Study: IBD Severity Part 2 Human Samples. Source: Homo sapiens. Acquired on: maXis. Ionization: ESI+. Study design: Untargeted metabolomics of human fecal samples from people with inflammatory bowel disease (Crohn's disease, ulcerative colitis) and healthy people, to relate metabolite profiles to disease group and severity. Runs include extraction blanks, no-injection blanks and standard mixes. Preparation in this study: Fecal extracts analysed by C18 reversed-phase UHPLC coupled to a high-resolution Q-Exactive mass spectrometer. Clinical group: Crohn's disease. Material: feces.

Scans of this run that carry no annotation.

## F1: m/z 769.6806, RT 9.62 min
(194.996, 16) (197.010, 26) (213.005, 11) (229.001, 22) (281.105, 15) (283.104, 8) (319.228, 6) (321.244, 7) (322.241, 10) (435.288, 11) (459.330, 7) (504.667, 7) (599.466, 23) (600.478, 7) (601.415, 10) (601.483, 8) (767.583, 6) (769.675, 100).

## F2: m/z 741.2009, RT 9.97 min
(147.068, 20) (149.046, 17) (167.060, 15) (239.098, 22) (281.050, 17) (282.051, 14) (299.062, 100) (300.061, 30) (301.055, 15) (341.019, 17) (344.979, 20) (355.073, 32) (359.027, 67) (360.030, 19) (361.025, 15) (415.036, 30) (429.089, 19) (503.108, 13).

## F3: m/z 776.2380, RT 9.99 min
(149.043, 12) (223.063, 35) (281.051, 14) (297.082, 20) (299.061, 31) (300.069, 14) (341.019, 14) (355.070, 100) (356.073, 38) (357.067, 17) (359.025, 33) (360.028, 15) (371.100, 61) (372.105, 22) (373.100, 18) (429.087, 30) (430.089, 12) (445.120, 22).

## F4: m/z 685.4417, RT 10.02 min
(76.039, 13) (152.977, 14) (313.166, 15) (414.296, 21) (685.435, 100).

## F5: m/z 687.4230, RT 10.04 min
(123.042, 14) (193.117, 14) (223.135, 12) (225.077, 15) (284.818, 14) (286.997, 12) (339.269, 11) (414.300, 30) (415.305, 12) (627.426, 13) (653.469, 14) (685.439, 100) (685.520, 12).

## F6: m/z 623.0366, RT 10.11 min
(125.991, 4) (290.932, 4) (331.951, 7) (351.957, 7) (353.959, 6) (393.970, 14) (395.970, 4) (413.975, 9) (415.972, 9) (455.986, 15) (457.981, 7) (475.994, 12) (477.990, 27) (540.006, 93) (541.006, 13) (558.017, 31) (621.404, 4) (623.031, 100).

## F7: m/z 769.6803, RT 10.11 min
(179.001, 10) (180.983, 5) (197.012, 16) (213.007, 7) (229.006, 11) (248.015, 7) (267.088, 7) (281.107, 8) (284.815, 4) (295.152, 4) (435.281, 6) (769.673, 100).

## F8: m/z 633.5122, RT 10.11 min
(93.075, 5) (123.040, 5) (123.077, 6) (335.157, 5) (339.257, 10) (353.268, 20) (354.272, 18) (357.073, 5) (631.493, 21) (633.506, 100).

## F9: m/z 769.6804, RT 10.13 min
(179.000, 7) (180.983, 10) (184.886, 4) (194.992, 6) (197.015, 10) (210.988, 4) (213.006, 5) (229.000, 9) (229.997, 4) (247.015, 6) (267.086, 7) (281.104, 13) (283.105, 6) (297.096, 4) (435.274, 10) (449.296, 4) (597.298, 4) (769.676, 100).

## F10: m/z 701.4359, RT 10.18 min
(107.088, 5) (137.057, 4) (223.060, 5) (299.061, 14) (355.083, 8) (371.101, 5) (699.516, 5) (699.583, 4) (701.431, 100).

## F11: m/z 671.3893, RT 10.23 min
(211.063, 7) (221.229, 6) (237.109, 7) (262.993, 6) (325.126, 5) (356.076, 7) (635.473, 5) (671.385, 100).

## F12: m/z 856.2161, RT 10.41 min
(223.067, 10) (297.082, 9) (299.066, 13) (355.071, 33) (356.072, 14) (357.070, 52) (358.074, 18) (359.028, 12) (361.033, 14) (371.101, 19) (372.104, 24) (373.101, 27) (374.101, 11) (429.091, 10) (430.088, 10) (445.129, 11) (447.122, 16) (856.207, 100).

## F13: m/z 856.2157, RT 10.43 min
(223.065, 20) (297.082, 11) (355.070, 44) (356.071, 41) (357.069, 54) (358.069, 18) (359.029, 14) (361.028, 17) (371.102, 23) (372.101, 21) (373.098, 39) (374.101, 10) (429.086, 14) (430.088, 12) (431.089, 13) (446.117, 11) (447.116, 10) (856.211, 100).

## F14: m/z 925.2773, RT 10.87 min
(223.065, 28) (281.048, 12) (297.085, 10) (299.062, 26) (355.071, 100) (356.070, 35) (357.065, 20) (359.027, 30) (360.030, 10) (371.102, 64) (372.103, 25) (373.094, 15) (415.033, 13) (429.091, 64) (430.089, 20) (431.085, 17) (445.119, 23) (446.117, 16).

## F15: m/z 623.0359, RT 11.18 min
(216.924, 9) (239.088, 9) (289.945, 7) (353.954, 7) (393.981, 22) (394.059, 8) (415.972, 10) (455.997, 15) (475.989, 11) (476.989, 8) (477.990, 32) (478.984, 10) (494.010, 8) (540.006, 84) (558.009, 13) (602.018, 9) (621.325, 14) (623.030, 100).

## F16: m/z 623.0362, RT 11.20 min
(80.950, 6) (207.070, 6) (209.076, 8) (283.115, 7) (307.109, 7) (323.143, 7) (332.950, 8) (391.208, 9) (393.965, 12) (455.988, 13) (463.458, 7) (477.993, 22) (540.006, 77) (541.005, 15) (558.011, 20) (621.406, 11) (621.515, 10) (623.033, 100).

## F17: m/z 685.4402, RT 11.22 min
(685.435, 100).

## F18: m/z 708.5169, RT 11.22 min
(336.935, 5) (351.176, 10) (439.209, 6) (440.208, 5) (451.261, 5) (495.265, 40) (496.271, 20) (551.327, 73) (552.330, 45) (553.333, 11) (578.292, 7) (607.392, 100) (608.392, 44) (609.388, 8) (663.450, 63) (664.459, 28) (665.456, 10).

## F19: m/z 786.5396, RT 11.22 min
(122.096, 16) (124.086, 100) (125.088, 5) (226.952, 3) (243.938, 3) (495.264, 8) (551.331, 17) (552.327, 5) (607.392, 30) (608.387, 9) (663.454, 29) (664.460, 19) (783.527, 5) (783.897, 4) (784.211, 3).

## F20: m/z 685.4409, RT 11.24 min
(685.435, 100).

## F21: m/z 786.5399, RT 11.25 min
(122.096, 38) (123.101, 6) (124.087, 100) (125.090, 11) (495.269, 12) (496.262, 4) (551.327, 27) (552.335, 17) (607.392, 44) (608.394, 21) (609.399, 4) (663.453, 52) (664.452, 19) (665.465, 5) (783.539, 4).

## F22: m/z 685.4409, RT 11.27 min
(685.436, 100).

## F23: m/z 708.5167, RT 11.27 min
(439.203, 6) (495.267, 48) (496.274, 8) (497.286, 4) (551.328, 82) (552.330, 29) (553.341, 9) (607.392, 100) (608.395, 38) (609.399, 10) (663.454, 71) (664.457, 25) (665.464, 8).

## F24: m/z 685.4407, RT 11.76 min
(90.976, 3) (289.067, 2) (410.221, 2) (683.617, 4) (685.435, 100).

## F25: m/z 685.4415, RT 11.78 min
(90.978, 6) (181.084, 3) (197.077, 3) (209.083, 3) (216.925, 3) (283.111, 3) (323.147, 4) (481.198, 2) (683.627, 3) (685.437, 100).

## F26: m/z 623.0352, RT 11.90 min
(62.983, 13) (165.049, 14) (218.919, 15) (226.950, 17) (273.110, 15) (279.153, 14) (338.340, 11) (349.983, 13) (353.958, 14) (393.976, 16) (455.988, 11) (475.994, 21) (477.984, 55) (478.992, 13) (540.006, 95) (541.013, 22) (619.436, 13) (623.033, 100).

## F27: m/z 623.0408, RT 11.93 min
(90.977, 12) (123.042, 12) (158.967, 19) (200.953, 11) (216.922, 21) (226.948, 14) (237.109, 13) (290.925, 11) (333.950, 11) (351.959, 30) (353.962, 14) (413.981, 12) (455.987, 22) (475.989, 40) (476.999, 11) (477.992, 35) (540.004, 100) (558.022, 44).

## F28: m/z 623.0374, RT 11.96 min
(123.040, 7) (158.966, 9) (226.955, 19) (245.936, 11) (269.935, 8) (287.949, 7) (290.004, 6) (331.948, 8) (383.198, 7) (393.965, 7) (413.983, 9) (455.981, 19) (475.998, 11) (477.989, 23) (540.006, 58) (558.019, 19) (621.326, 7) (623.032, 100).

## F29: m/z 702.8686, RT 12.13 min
(90.977, 4) (158.964, 17) (226.952, 100) (227.955, 4) (294.939, 7) (362.927, 24) (430.915, 13).

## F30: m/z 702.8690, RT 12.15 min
(90.977, 8) (158.964, 20) (226.952, 100) (227.956, 4) (294.940, 7) (362.926, 22) (430.911, 9).
